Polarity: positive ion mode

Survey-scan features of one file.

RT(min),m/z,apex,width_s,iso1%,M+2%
16.23,380.354,1.6e1,3,-,-
16.23,504.478,1.4e1,4,-,-
16.24,560.520,4.5e1,4,-,-
16.24,661.658,3.6e1,9,-,-
16.24,557.477,2.5e1,4,-,-
16.24,607.609,5.7e1,12,-,-
16.24,674.677,5.2e1,5,-,-
16.24,663.658,4.4e1,6,-,-
16.24,586.536,3.7e1,9,-,-
16.24,523.516,3.3e1,5,-,-
16.24,472.492,2.1e1,4,-,-
16.24,473.364,2.0e1,6,-,-
16.24,273.171,1.9e1,6,-,-
16.25,678.700,5.1e1,10,-,-
16.25,549.525,4.0e1,11,-,-
16.25,599.536,2.8e1,7,-,-
16.26,630.613,5.8e1,5,-,-
16.26,666.696,3.5e1,5,-,-
16.26,547.501,3.4e1,4,-,-
16.26,675.656,3.2e1,8,-,-
16.27,652.675,5.1e1,4,-,-
16.27,591.578,4.4e1,3,-,-
16.27,663.670,3.6e1,6,-,-
16.27,704.707,2.8e1,4,-,-
16.27,712.669,2.3e1,6,-,-
16.27,750.546,1.5e1,4,-,-
16.28,624.638,6.7e1,5,-,-
16.28,551.547,4.5e1,13,-,-
16.28,563.539,4.2e1,17,-,-
16.28,635.632,3.8e1,4,-,-
16.28,141.000,3.5e1,4,-,-
16.28,641.609,2.7e1,7,-,-
16.28,182.965,2.5e1,14,-,-
16.28,443.355,2.3e1,7,-,-
16.28,434.336,1.7e1,3,-,-
16.29,610.631,7.0e1,7,-,-
16.29,638.657,6.3e1,6,-,-
16.29,595.603,6.3e1,31,-,-
16.29,676.691,4.2e1,7,-,-
16.29,672.655,3.6e1,6,-,-
16.29,583.615,3.1e1,8,-,-
16.29,699.668,1.8e1,7,-,-
16.30,662.659,6.0e1,9,-,-
16.30,646.641,5.8e1,4,-,-
16.30,565.563,4.1e1,4,-,-
16.30,508.488,3.8e1,8,-,-
16.30,526.536,3.8e1,6,-,-
16.30,692.709,3.6e1,4,-,-
16.30,537.523,3.5e1,9,-,-
16.30,505.451,2.2e1,8,-,-
16.30,701.678,2.1e1,4,-,-
16.30,102.127,1.6e1,7,-,-
16.30,490.392,1.4e1,4,-,-
16.30,105.958,1.3e1,5,-,-
16.30,609.612,5.2e1,13,-,-
16.30,534.514,4.4e1,4,-,-
16.30,598.543,2.5e1,4,-,-
16.30,100.015,1.5e1,11,-,-
16.30,486.503,1.4e1,3,-,-
16.30,515.434,1.2e1,4,-,-
16.31,622.634,7.2e1,10,-,-
16.31,644.613,6.0e1,12,-,-
16.31,633.626,5.4e1,6,-,-
16.31,567.577,4.7e1,6,-,-
16.31,603.579,4.7e1,5,-,-
16.31,597.617,2.9e1,8,-,-
16.31,521.492,2.6e1,5,-,-
16.31,112.520,2.1e1,6,-,-
16.31,721.741,2.1e1,7,-,-
16.31,391.301,1.9e1,6,-,-
16.31,284.921,1.5e1,3,-,-
16.31,320.304,1.3e1,4,-,-
16.32,562.544,6.5e1,23,-,-
16.32,621.617,4.8e1,10,-,-
16.32,575.535,3.9e1,12,-,-
16.32,668.643,3.2e1,4,-,-
16.32,656.626,3.1e1,3,-,-
16.32,519.473,2.5e1,4,-,-
16.32,527.545,1.9e1,7,-,-
16.33,554.569,6.0e1,7,-,-
16.33,623.627,5.2e1,5,-,-
16.33,714.692,3.0e1,3,-,-
16.33,470.475,2.0e1,6,-,-
16.34,602.576,5.3e1,4,-,-
16.34,551.534,4.5e1,6,-,-
16.34,537.535,3.8e1,6,-,-
16.34,557.483,2.0e1,5,-,-
16.34,149.028,1.2e1,8,-,-
16.35,526.544,4.3e1,6,-,-
16.35,560.526,4.2e1,11,-,-
16.35,637.653,4.2e1,6,-,-
16.35,525.517,3.0e1,5,-,-
16.35,573.518,2.8e1,4,-,-
16.35,528.558,2.1e1,4,-,-
16.35,457.345,1.5e1,5,-,-
16.35,647.627,6.0e1,6,-,-
16.35,593.584,5.8e1,8,-,-
16.35,643.573,3.6e1,3,-,-
16.35,587.536,3.4e1,6,-,-
16.35,523.504,3.0e1,5,-,-
